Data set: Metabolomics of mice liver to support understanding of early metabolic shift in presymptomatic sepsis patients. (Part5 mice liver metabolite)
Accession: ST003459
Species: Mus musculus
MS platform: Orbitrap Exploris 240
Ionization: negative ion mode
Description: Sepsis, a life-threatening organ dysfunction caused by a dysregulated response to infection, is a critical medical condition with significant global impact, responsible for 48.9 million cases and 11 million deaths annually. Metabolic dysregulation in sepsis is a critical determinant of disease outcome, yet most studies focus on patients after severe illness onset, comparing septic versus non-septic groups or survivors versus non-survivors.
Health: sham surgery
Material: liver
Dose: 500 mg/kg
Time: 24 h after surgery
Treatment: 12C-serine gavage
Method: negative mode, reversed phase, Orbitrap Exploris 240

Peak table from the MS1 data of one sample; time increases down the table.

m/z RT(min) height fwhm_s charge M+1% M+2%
346.945 1.34 7.4e4 4 - - -
284.918 1.34 6.8e4 2 - - -
276.916 1.34 6.8e4 2 - - -
417.997 1.34 5.7e4 3 - - -
271.915 1.34 5.3e4 4 - - -
152.002 1.35 2.2e5 3 - - -
307.892 1.35 8.2e4 3 - - -
114.031 1.37 8.7e4 2 - - -
421.979 1.37 5.5e4 3 - - -
97.004 1.37 5.4e4 2 - - -
215.905 1.38 3.2e5 3 - - -
179.928 1.38 2.6e5 3 - - -
300.040 1.38 2.2e5 3 - - -
217.902 1.38 2.2e5 3 - - -
189.957 1.38 1.7e5 3 - - -
274.152 1.38 1.1e5 3 - - -
225.934 1.38 6.9e4 3 - - -
254.935 1.38 6.1e4 3 - - -
288.132 1.38 5.8e4 3 - - -
235.963 1.38 5.8e4 3 - - -
207.009 1.38 4.9e4 2 - - -
289.115 1.38 4.5e4 3 - - -
152.120 1.39 1.9e5 3 - - -
313.951 1.39 1.7e5 4 - - -
273.121 1.39 1.5e5 3 - - -
105.019 1.39 1.3e5 3 - - -
180.974 1.39 1.2e5 12 - - -
166.029 1.39 1.2e5 3 - - -
339.838 1.39 1.1e5 11 1 19 39
334.011 1.39 5.6e4 3 - - -
206.103 1.40 3.0e5 3 - - -
146.082 1.40 1.7e5 3 - - -
246.110 1.40 1.3e5 3 - - -
126.881 1.40 1.1e5 5 - - -
183.848 1.40 9.1e4 6 - - -
170.871 1.40 9.0e4 5 - - -
136.910 1.40 8.2e4 5 - - -
315.949 1.40 7.3e4 4 - - -
128.878 1.40 6.8e4 5 - - -
180.900 1.40 6.6e4 5 - - -
172.868 1.40 6.5e4 5 - - -
187.861 1.40 6.3e4 13 - - -
185.845 1.40 6.1e4 10 - - -
196.941 1.40 5.7e4 42 - - -
558.065 1.41 1.5e5 3 1 18 -
215.067 1.41 1.4e5 3 - - -
257.819 1.41 7.6e4 9 - - -
207.837 1.42 1.7e5 3 - - -
205.840 1.42 1.6e5 3 - - -
197.808 1.42 1.1e5 5 - - -
255.822 1.42 1.0e5 9 - - -
195.811 1.42 8.9e4 4 - - -
221.843 1.42 8.3e4 7 - - -
219.863 1.42 7.0e4 3 - - -
263.077 1.42 6.9e4 5 - - -
161.850 1.42 6.4e4 3 - - -
301.906 1.42 6.1e4 3 - - -
163.847 1.42 5.4e4 4 - - -
199.805 1.42 5.2e4 4 - - -
311.934 1.42 4.9e4 3 - - -
233.078 1.43 2.6e5 3 - - -
343.995 1.43 1.3e5 4 - - -
175.072 1.43 1.0e5 4 - - -
213.017 1.43 6.5e4 5 - - -
511.793 1.43 5.3e4 4 - - -
131.046 1.43 4.7e4 3 - - -
476.003 1.44 3.2e5 6 1 15 33
503.948 1.44 2.0e5 3 - - -
302.147 1.44 1.8e5 3 1 15 -
429.997 1.44 1.4e5 7 1 47 25
469.968 1.44 8.0e4 3 - - -
172.830 1.44 6.2e4 14 - - -
488.980 1.44 5.4e4 3 - - -
400.092 1.46 3.2e5 3 1 13 -
486.032 1.46 2.7e5 5 1 15 -
441.034 1.46 2.5e5 5 1 19 12
683.226 1.46 2.3e5 2 1 30 -
719.202 1.46 2.1e5 2 1 24 38
440.026 1.46 1.9e5 6 - - -
736.137 1.46 1.3e5 3 1 60 14
281.088 1.46 1.1e5 4 - - -
221.067 1.46 9.5e4 5 - - -
185.057 1.46 9.1e4 3 - - -
457.078 1.46 8.8e4 5 - - -
505.099 1.46 8.1e4 3 - - -
482.037 1.46 7.1e4 2 - - -
459.045 1.46 7.0e4 5 - - -
449.042 1.46 6.2e4 4 - - -
143.035 1.46 6.1e4 5 - - -
527.139 1.46 5.6e4 3 - - -
276.114 1.46 5.3e4 3 - - -
545.184 1.46 4.9e4 2 - - -
219.099 1.47 2.7e5 3 - - -
501.194 1.47 2.7e5 3 - - -
283.078 1.47 2.1e5 3 - - -
203.067 1.47 1.6e5 3 - - -
220.083 1.47 1.5e5 5 - - -
246.110 1.47 1.2e5 3 - - -
160.061 1.47 1.0e5 3 - - -
510.092 1.47 8.2e4 2 1 23 -
266.088 1.47 5.8e4 4 - - -
241.926 1.47 5.4e4 3 - - -
417.917 1.48 1.7e5 3 1 20 -
259.986 1.48 1.6e5 3 - - -
260.089 1.48 1.6e5 3 - - -
249.957 1.48 7.7e4 3 - - -
258.979 1.48 5.2e4 3 - - -
237.934 1.50 2.6e5 3 - - -
501.951 1.50 1.8e5 3 1 20 -
247.962 1.50 1.7e5 3 - - -
119.035 1.50 1.3e5 5 - - -
239.930 1.50 9.0e4 5 - - -
168.836 1.50 6.2e4 5 - - -
505.945 1.50 6.2e4 7 - - -
540.959 1.50 5.8e4 5 - - -
488.980 1.50 5.6e4 3 - - -
230.023 1.50 4.6e4 3 - - -
344.947 1.51 3.4e5 3 1 9 67
275.907 1.51 2.2e5 3 - - -
354.976 1.51 2.0e5 3 - - -
308.971 1.51 1.2e5 3 - - -
319.000 1.51 1.1e5 5 - - -
365.005 1.51 1.1e5 3 - - -
380.924 1.51 8.2e4 3 - - -
382.921 1.51 8.1e4 3 - - -
178.880 1.51 6.9e4 3 - - -
356.973 1.51 6.0e4 3 - - -
227.894 1.52 3.5e5 3 - - -
137.899 1.52 2.8e5 3 - - -
197.902 1.52 2.6e5 3 - - -
207.837 1.52 2.5e5 4 - - -
205.840 1.52 2.5e5 4 - - -
100.934 1.52 1.7e5 2 - - -
303.922 1.52 1.5e5 5 - - -
163.847 1.52 1.1e5 4 - - -
238.875 1.52 1.1e5 4 - - -
161.850 1.52 9.9e4 4 - - -
199.899 1.52 9.4e4 3 - - -
305.918 1.52 9.3e4 5 - - -
197.808 1.52 8.5e4 5 - - -
209.834 1.52 8.0e4 4 - - -
123.902 1.52 7.8e4 6 - - -
219.863 1.52 7.6e4 4 - - -
148.879 1.52 7.4e4 2 - - -
153.912 1.52 6.8e4 4 - - -
228.846 1.52 6.7e4 2 - - -
248.904 1.52 6.6e4 3 - - -
129.867 1.52 5.8e4 4 - - -
220.909 1.52 5.4e4 4 - - -
129.936 1.54 2.6e5 3 - - -
173.926 1.54 1.1e5 3 - - -
144.923 1.54 1.0e5 3 - - -
85.947 1.54 8.2e4 3 - - -
133.907 1.54 4.7e4 6 - - -
260.089 1.55 3.4e5 2 - - -
203.067 1.55 3.2e5 2 - - -
216.099 1.55 3.1e5 2 - - -
88.040 1.55 3.0e5 3 - - -
232.931 1.55 2.6e5 3 - - -
299.099 1.55 2.4e5 3 - - -
219.099 1.55 2.4e5 2 - - -
549.168 1.55 2.4e5 2 1 21 -
188.941 1.55 2.3e5 3 1 17 -
185.057 1.55 2.0e5 2 - - -
253.093 1.55 1.9e5 2 - - -
145.062 1.55 1.7e5 2 - - -
159.077 1.55 1.6e5 2 - - -
229.937 1.55 1.4e5 3 - - -
185.947 1.55 1.3e5 3 - - -
195.051 1.55 1.2e5 3 - - -
157.931 1.55 1.2e5 3 - - -
175.942 1.55 1.1e5 6 - - -
523.998 1.55 1.1e5 2 - - -
233.078 1.55 1.1e5 3 - - -
143.952 1.55 1.0e5 6 - - -
132.012 1.55 1.0e5 2 - - -
246.109 1.55 9.0e4 2 - - -
154.947 1.55 7.5e4 42 - - -
503.162 1.55 7.4e4 2 - - -
186.934 1.55 6.5e4 3 - - -
189.940 1.55 5.5e4 3 - - -
141.936 1.55 5.3e4 3 - - -
487.008 1.55 5.1e4 2 - - -
347.075 1.55 4.9e4 3 - - -
539.141 1.55 4.5e4 2 - - -
287.002 1.56 3.7e5 3 - - -
261.073 1.56 3.5e5 3 - - -
129.019 1.56 3.3e5 3 - - -
102.949 1.56 3.0e5 23 - - -
111.009 1.56 2.8e5 3 - - -
208.986 1.56 2.7e5 2 - - -
142.999 1.56 2.6e5 2 - - -
479.000 1.56 2.3e5 3 - - -
71.014 1.56 1.3e5 5 - - -
191.050 1.56 1.2e5 3 - - -
355.009 1.56 1.1e5 3 - - -
85.029 1.56 1.1e5 3 - - -
236.005 1.56 8.5e4 3 - - -
210.983 1.56 8.1e4 2 - - -
250.003 1.56 5.8e4 2 - - -
